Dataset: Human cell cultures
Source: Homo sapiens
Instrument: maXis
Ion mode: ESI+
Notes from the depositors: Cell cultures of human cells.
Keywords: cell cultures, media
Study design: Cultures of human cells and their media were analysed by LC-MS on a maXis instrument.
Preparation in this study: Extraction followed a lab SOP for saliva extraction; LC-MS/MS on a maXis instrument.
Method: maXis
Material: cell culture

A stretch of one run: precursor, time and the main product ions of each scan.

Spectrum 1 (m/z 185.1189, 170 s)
BEGIN PEAKS
99.9691 -> I=7
114.9578 -> I=13
127.0736 -> I=8
143.9589 -> I=10
144.9993 -> I=4
161.9629 -> I=10
161.9802 -> I=4
162.9704 -> I=5
166.0973 -> I=8
178.9841 -> I=8
179.9720 -> I=5
185.1181 -> I=100
END PEAKS

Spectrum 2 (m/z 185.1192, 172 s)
BEGIN PEAKS
115.9697 -> I=67
125.0564 -> I=56
136.9511 -> I=58
143.9576 -> I=65
161.9722 -> I=100
179.9804 -> I=44
END PEAKS

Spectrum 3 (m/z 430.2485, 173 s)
BEGIN PEAKS
115.0384 -> I=7
159.0317 -> I=7
159.0666 -> I=6
216.1218 -> I=65
293.0301 -> I=2
331.1855 -> I=6
361.9436 -> I=4
364.1612 -> I=6
406.0013 -> I=6
422.8308 -> I=12
430.2467 -> I=100
END PEAKS

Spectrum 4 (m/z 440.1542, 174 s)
BEGIN PEAKS
86.0956 -> I=8
106.0524 -> I=31
107.0532 -> I=9
116.0730 -> I=2
160.0433 -> I=100
161.0413 -> I=11
162.0361 -> I=16
202.0232 -> I=14
251.0144 -> I=10
257.0477 -> I=2
263.0946 -> I=5
263.1270 -> I=5
265.1182 -> I=10
281.1092 -> I=18
281.1243 -> I=20
326.1754 -> I=14
328.9967 -> I=6
335.1042 -> I=24
335.7192 -> I=10
353.1158 -> I=7
353.1476 -> I=7
422.1366 -> I=7
423.0670 -> I=11
END PEAKS

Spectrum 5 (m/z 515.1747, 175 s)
BEGIN PEAKS
114.0405 -> I=16
127.0390 -> I=14
148.0765 -> I=27
156.0571 -> I=10
160.0461 -> I=56
174.0605 -> I=8
194.0903 -> I=11
195.0947 -> I=12
217.0616 -> I=47
218.0674 -> I=28
220.0462 -> I=26
221.0549 -> I=11
222.0420 -> I=16
274.1199 -> I=14
300.0734 -> I=7
318.0926 -> I=8
320.1173 -> I=10
330.0854 -> I=8
335.1047 -> I=100
337.1114 -> I=17
338.1258 -> I=47
339.1302 -> I=10
353.1117 -> I=9
479.1532 -> I=12
480.1651 -> I=11
497.0189 -> I=7
497.1525 -> I=50
498.1642 -> I=10
END PEAKS

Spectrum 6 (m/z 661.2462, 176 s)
BEGIN PEAKS
128.0528 -> I=2
136.0874 -> I=1
160.0440 -> I=7
174.0599 -> I=22
175.0576 -> I=1
177.1041 -> I=2
217.0635 -> I=3
263.1199 -> I=5
264.1285 -> I=1
292.0951 -> I=1
309.1266 -> I=100
310.1310 -> I=14
311.1224 -> I=5
335.1124 -> I=1
353.1159 -> I=37
354.1204 -> I=6
355.1142 -> I=2
END PEAKS

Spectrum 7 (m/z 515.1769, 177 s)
BEGIN PEAKS
114.0345 -> I=9
127.0350 -> I=20
159.8127 -> I=8
160.0395 -> I=65
161.0429 -> I=12
174.0659 -> I=9
176.0721 -> I=42
194.0843 -> I=36
200.0368 -> I=12
202.0364 -> I=7
202.0706 -> I=17
215.0834 -> I=8
217.0618 -> I=24
218.0811 -> I=10
220.0415 -> I=46
244.1042 -> I=9
335.1076 -> I=36
336.1188 -> I=24
338.0784 -> I=9
338.1218 -> I=51
340.1183 -> I=9
353.1166 -> I=11
365.1039 -> I=9
415.2459 -> I=8
467.7012 -> I=8
497.1591 -> I=100
498.1704 -> I=20
499.1501 -> I=13
END PEAKS

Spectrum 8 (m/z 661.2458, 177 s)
BEGIN PEAKS
100.0409 -> I=1
155.0728 -> I=2
160.0436 -> I=8
174.0593 -> I=23
175.0631 -> I=5
176.0604 -> I=3
177.0507 -> I=1
177.1091 -> I=3
191.0923 -> I=2
192.0293 -> I=2
211.0442 -> I=2
211.1180 -> I=2
217.0805 -> I=2
219.0590 -> I=2
263.1180 -> I=8
264.1200 -> I=3
288.1299 -> I=1
291.1107 -> I=1
308.1096 -> I=1
309.1318 -> I=100
310.1371 -> I=13
311.1194 -> I=6
311.1411 -> I=7
353.1175 -> I=42
354.1134 -> I=5
354.1660 -> I=2
355.1150 -> I=3
375.1272 -> I=1
END PEAKS

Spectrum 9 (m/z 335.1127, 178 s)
BEGIN PEAKS
116.0705 -> I=11
117.0705 -> I=24
160.0499 -> I=18
203.0800 -> I=21
204.0863 -> I=29
217.0656 -> I=100
220.0444 -> I=32
290.0989 -> I=14
290.1335 -> I=12
301.1295 -> I=24
317.0966 -> I=28
322.9185 -> I=15
324.2277 -> I=18
333.2156 -> I=15
END PEAKS

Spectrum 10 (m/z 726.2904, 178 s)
BEGIN PEAKS
104.0721 -> I=4
128.0611 -> I=5
160.0443 -> I=26
174.0596 -> I=18
175.0576 -> I=4
217.0646 -> I=6
220.0434 -> I=6
253.1323 -> I=23
254.1381 -> I=6
257.0858 -> I=4
263.1163 -> I=5
273.0529 -> I=6
309.1260 -> I=31
310.1296 -> I=10
331.1131 -> I=14
333.1261 -> I=5
335.1123 -> I=5
353.1184 -> I=100
354.1199 -> I=11
355.1123 -> I=5
355.1464 -> I=5
374.1629 -> I=4
375.0961 -> I=59
376.0937 -> I=9
377.1242 -> I=4
585.1584 -> I=6
622.0382 -> I=4
625.7172 -> I=6
END PEAKS

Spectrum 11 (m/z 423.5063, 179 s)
BEGIN PEAKS
114.0406 -> I=15
140.0702 -> I=12
160.0432 -> I=100
162.0399 -> I=14
176.0922 -> I=23
186.0834 -> I=17
202.0320 -> I=11
203.1195 -> I=8
204.1007 -> I=20
217.0666 -> I=30
220.0467 -> I=16
221.1289 -> I=45
228.1178 -> I=9
229.0932 -> I=15
230.1006 -> I=11
246.1189 -> I=54
246.9826 -> I=8
248.0896 -> I=11
256.0678 -> I=12
263.1466 -> I=83
264.1533 -> I=13
335.0989 -> I=12
380.0432 -> I=13
407.1987 -> I=18
417.5011 -> I=17
417.8334 -> I=35
418.1595 -> I=8
421.1775 -> I=8
END PEAKS

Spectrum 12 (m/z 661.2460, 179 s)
BEGIN PEAKS
128.0530 -> I=3
147.0309 -> I=2
156.0526 -> I=1
160.0435 -> I=14
161.0412 -> I=2
174.0612 -> I=11
175.0617 -> I=2
176.0549 -> I=3
177.1023 -> I=11
192.0504 -> I=3
217.0656 -> I=2
229.1251 -> I=2
235.1071 -> I=2
263.1210 -> I=7
264.1348 -> I=3
265.1120 -> I=2
277.0461 -> I=2
291.1160 -> I=2
292.0992 -> I=2
309.1261 -> I=100
310.1306 -> I=21
311.1273 -> I=11
319.0984 -> I=1
335.0980 -> I=3
353.1173 -> I=42
354.1184 -> I=8
355.1104 -> I=2
431.2392 -> I=2
END PEAKS

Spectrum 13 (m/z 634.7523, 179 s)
BEGIN PEAKS
84.0844 -> I=12
142.1033 -> I=10
158.0864 -> I=12
160.0422 -> I=25
199.0595 -> I=11
204.0729 -> I=11
217.0664 -> I=37
222.1331 -> I=11
247.1228 -> I=19
257.1250 -> I=13
263.1429 -> I=39
265.1532 -> I=13
309.1289 -> I=20
330.1377 -> I=12
353.1169 -> I=33
354.1227 -> I=12
426.1639 -> I=10
438.2023 -> I=30
564.2329 -> I=14
582.2597 -> I=23
583.2495 -> I=10
597.2350 -> I=21
598.2521 -> I=22
625.7352 -> I=100
626.2448 -> I=88
626.7448 -> I=45
627.2510 -> I=32
628.2501 -> I=13
END PEAKS

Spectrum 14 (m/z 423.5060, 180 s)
BEGIN PEAKS
91.0537 -> I=48
94.0620 -> I=20
122.0923 -> I=18
140.0936 -> I=25
158.0826 -> I=22
160.0443 -> I=100
170.0811 -> I=17
176.0704 -> I=47
176.0949 -> I=19
200.0784 -> I=17
217.0662 -> I=48
220.0473 -> I=26
245.1351 -> I=17
257.1293 -> I=17
263.1460 -> I=72
284.0627 -> I=84
284.1117 -> I=19
285.0487 -> I=17
285.0701 -> I=16
286.1206 -> I=42
292.0426 -> I=18
306.0580 -> I=20
314.1048 -> I=17
320.0403 -> I=18
363.0385 -> I=24
371.1328 -> I=23
378.1844 -> I=24
417.4779 -> I=17
END PEAKS

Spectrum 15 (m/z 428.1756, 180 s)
BEGIN PEAKS
95.0505 -> I=19
114.0364 -> I=32
140.0703 -> I=17
160.0430 -> I=100
163.0830 -> I=17
176.0943 -> I=29
185.0684 -> I=15
186.0886 -> I=39
188.9917 -> I=17
191.0613 -> I=16
193.0011 -> I=20
199.0895 -> I=15
203.0742 -> I=19
204.1023 -> I=31
211.0084 -> I=19
217.0632 -> I=20
246.1207 -> I=29
263.1441 -> I=34
264.1575 -> I=19
334.1872 -> I=16
335.1111 -> I=21
335.1544 -> I=15
347.1403 -> I=15
364.0403 -> I=24
387.6714 -> I=16
417.5058 -> I=20
417.8324 -> I=26
421.1891 -> I=15
END PEAKS

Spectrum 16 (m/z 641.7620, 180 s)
BEGIN PEAKS
122.0574 -> I=30
158.0842 -> I=28
160.0438 -> I=57
171.0658 -> I=30
174.0578 -> I=32
176.0711 -> I=32
186.0861 -> I=59
203.1233 -> I=37
210.0969 -> I=35
246.1150 -> I=51
252.0472 -> I=30
260.0143 -> I=35
263.1415 -> I=67
286.1205 -> I=29
309.1234 -> I=62
316.0160 -> I=32
318.0519 -> I=35
353.1194 -> I=59
396.1728 -> I=37
408.1899 -> I=46
438.2065 -> I=68
439.2047 -> I=55
487.2571 -> I=28
597.2244 -> I=66
603.5439 -> I=38
625.7469 -> I=66
626.2487 -> I=100
641.7557 -> I=84
END PEAKS

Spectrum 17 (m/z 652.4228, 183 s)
BEGIN PEAKS
128.0576 -> I=43
133.0839 -> I=37
160.0443 -> I=83
174.0596 -> I=30
175.0565 -> I=37
202.0255 -> I=23
270.1099 -> I=31
271.9915 -> I=29
299.1638 -> I=32
302.1922 -> I=35
310.1271 -> I=27
331.1159 -> I=27
353.1174 -> I=100
354.1175 -> I=35
363.0362 -> I=10
365.0810 -> I=41
375.0998 -> I=18
389.4474 -> I=33
397.2334 -> I=49
493.0994 -> I=11
572.1871 -> I=20
584.3720 -> I=38
600.2966 -> I=15
625.7200 -> I=43
650.1352 -> I=13
END PEAKS

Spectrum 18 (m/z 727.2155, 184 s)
BEGIN PEAKS
117.9895 -> I=7
129.0531 -> I=6
160.0462 -> I=5
162.0223 -> I=7
174.0618 -> I=8
210.0468 -> I=5
230.0764 -> I=7
230.1809 -> I=7
233.0065 -> I=8
253.1355 -> I=48
254.1407 -> I=11
273.0475 -> I=6
276.0352 -> I=5
278.1121 -> I=6
291.0666 -> I=12
309.1330 -> I=7
310.1304 -> I=12
331.1114 -> I=54
353.1158 -> I=10
355.1410 -> I=5
375.1020 -> I=100
375.1591 -> I=7
376.0841 -> I=8
376.1135 -> I=14
377.0691 -> I=5
450.0960 -> I=6
565.1812 -> I=6
591.2664 -> I=6
END PEAKS

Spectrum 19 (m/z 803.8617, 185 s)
BEGIN PEAKS
120.0826 -> I=13
162.0354 -> I=25
174.0552 -> I=17
176.1035 -> I=12
182.0512 -> I=19
230.1321 -> I=14
248.1304 -> I=15
249.0216 -> I=30
289.1161 -> I=12
293.0922 -> I=19
309.1275 -> I=45
310.1255 -> I=15
311.1290 -> I=17
335.0894 -> I=15
353.1129 -> I=100
354.1803 -> I=14
356.1575 -> I=12
385.1411 -> I=22
445.1714 -> I=14
454.1807 -> I=21
471.1569 -> I=20
472.1609 -> I=20
507.1263 -> I=18
562.1088 -> I=12
686.7127 -> I=14
745.7556 -> I=16
794.8278 -> I=28
795.8074 -> I=16
END PEAKS

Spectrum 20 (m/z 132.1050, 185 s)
BEGIN PEAKS
86.0968 -> I=17
108.5172 -> I=4
132.1038 -> I=100
END PEAKS

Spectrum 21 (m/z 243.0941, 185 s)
BEGIN PEAKS
120.0852 -> I=65
157.1346 -> I=49
191.1109 -> I=44
198.0635 -> I=100
204.0210 -> I=51
209.1878 -> I=44
218.0004 -> I=34
END PEAKS

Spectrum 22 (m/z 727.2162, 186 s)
BEGIN PEAKS
160.0428 -> I=10
174.0614 -> I=9
176.0642 -> I=5
192.0345 -> I=8
216.0707 -> I=7
253.1309 -> I=57
254.1432 -> I=11
273.0508 -> I=7
291.0176 -> I=6
309.1263 -> I=14
310.1313 -> I=5
313.1474 -> I=5
331.1129 -> I=66
333.1088 -> I=10
353.1200 -> I=33
354.1310 -> I=17
355.1146 -> I=12
355.1418 -> I=9
375.0972 -> I=100
376.1082 -> I=16
377.1010 -> I=9
466.1300 -> I=11
507.2000 -> I=5
536.1119 -> I=9
551.2913 -> I=5
655.2012 -> I=5
672.6992 -> I=9
706.1360 -> I=6
END PEAKS

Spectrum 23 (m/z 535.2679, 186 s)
BEGIN PEAKS
148.0533 -> I=3
159.8842 -> I=12
160.0446 -> I=49
161.0485 -> I=15
174.0629 -> I=43
175.0809 -> I=10
183.0892 -> I=10
189.0703 -> I=9
191.0862 -> I=7
217.0669 -> I=15
218.0609 -> I=10
222.0477 -> I=10
260.0241 -> I=6
263.1261 -> I=21
264.1288 -> I=15
293.0966 -> I=8
296.1058 -> I=13
309.1326 -> I=77
333.1098 -> I=7
335.1006 -> I=9
352.0500 -> I=7
353.1212 -> I=100
353.3064 -> I=5
353.6971 -> I=8
354.1253 -> I=54
355.1212 -> I=6
390.1674 -> I=11
459.7586 -> I=13
END PEAKS

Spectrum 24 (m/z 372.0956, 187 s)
BEGIN PEAKS
96.0801 -> I=14
128.0530 -> I=35
131.1109 -> I=16
154.1416 -> I=20
160.0407 -> I=28
174.0645 -> I=34
176.0613 -> I=20
177.1042 -> I=50
183.1470 -> I=12
192.0327 -> I=42
195.9813 -> I=12
202.1103 -> I=14
210.0514 -> I=14
211.0450 -> I=23
214.0648 -> I=18
273.0102 -> I=12
273.0506 -> I=23
274.0435 -> I=13
290.9889 -> I=18
291.0638 -> I=100
292.0860 -> I=13
309.1262 -> I=60
311.1194 -> I=22
329.1022 -> I=12
329.1195 -> I=14
331.1097 -> I=20
347.0703 -> I=13
365.0833 -> I=14
END PEAKS

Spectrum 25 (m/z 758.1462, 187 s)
BEGIN PEAKS
156.0859 -> I=36
171.1163 -> I=34
174.0545 -> I=36
185.0947 -> I=30
192.0168 -> I=75
199.1036 -> I=31
231.1206 -> I=30
268.1657 -> I=37
277.0070 -> I=38
284.0625 -> I=39
288.0198 -> I=31
289.0251 -> I=37
291.0602 -> I=40
308.0442 -> I=38
309.1317 -> I=76
314.1439 -> I=35
353.1219 -> I=100
380.0624 -> I=35
515.2279 -> I=31
593.1829 -> I=56
626.1798 -> I=35
636.1469 -> I=31
671.1476 -> I=30
731.3251 -> I=40
731.6548 -> I=62
731.6945 -> I=41
732.3172 -> I=31
743.9235 -> I=33
END PEAKS

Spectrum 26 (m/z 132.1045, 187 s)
BEGIN PEAKS
86.0993 -> I=33
113.9663 -> I=10
114.0561 -> I=10
114.9541 -> I=3
132.1028 -> I=100
END PEAKS

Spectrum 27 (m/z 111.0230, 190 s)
BEGIN PEAKS
87.0058 -> I=97
88.0238 -> I=49
96.0116 -> I=100
97.0309 -> I=64
98.0127 -> I=51
101.0346 -> I=16
101.1022 -> I=13
102.9566 -> I=75
END PEAKS

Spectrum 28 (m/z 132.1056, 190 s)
BEGIN PEAKS
86.0998 -> I=50
86.1223 -> I=2
87.1014 -> I=10
104.9517 -> I=6
112.0140 -> I=12
113.9662 -> I=22
115.9638 -> I=12
126.9666 -> I=7
132.1051 -> I=100
END PEAKS

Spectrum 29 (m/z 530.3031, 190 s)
BEGIN PEAKS
219.0351 -> I=31
222.1366 -> I=18
229.1516 -> I=100
255.0825 -> I=26
296.1203 -> I=20
309.1251 -> I=20
371.0406 -> I=26
393.2234 -> I=4
403.8425 -> I=22
418.0189 -> I=16
429.9195 -> I=30
453.8850 -> I=18
463.2762 -> I=28
483.7538 -> I=24
498.4858 -> I=19
513.2969 -> I=17
514.0294 -> I=28
527.8554 -> I=20
END PEAKS

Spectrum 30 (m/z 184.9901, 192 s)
BEGIN PEAKS
132.9636 -> I=100
142.0719 -> I=29
145.1057 -> I=22
155.1148 -> I=28
160.8895 -> I=27
161.0993 -> I=49
162.0998 -> I=41
167.1036 -> I=29
171.9803 -> I=31
179.1037 -> I=34
179.9786 -> I=55
END PEAKS
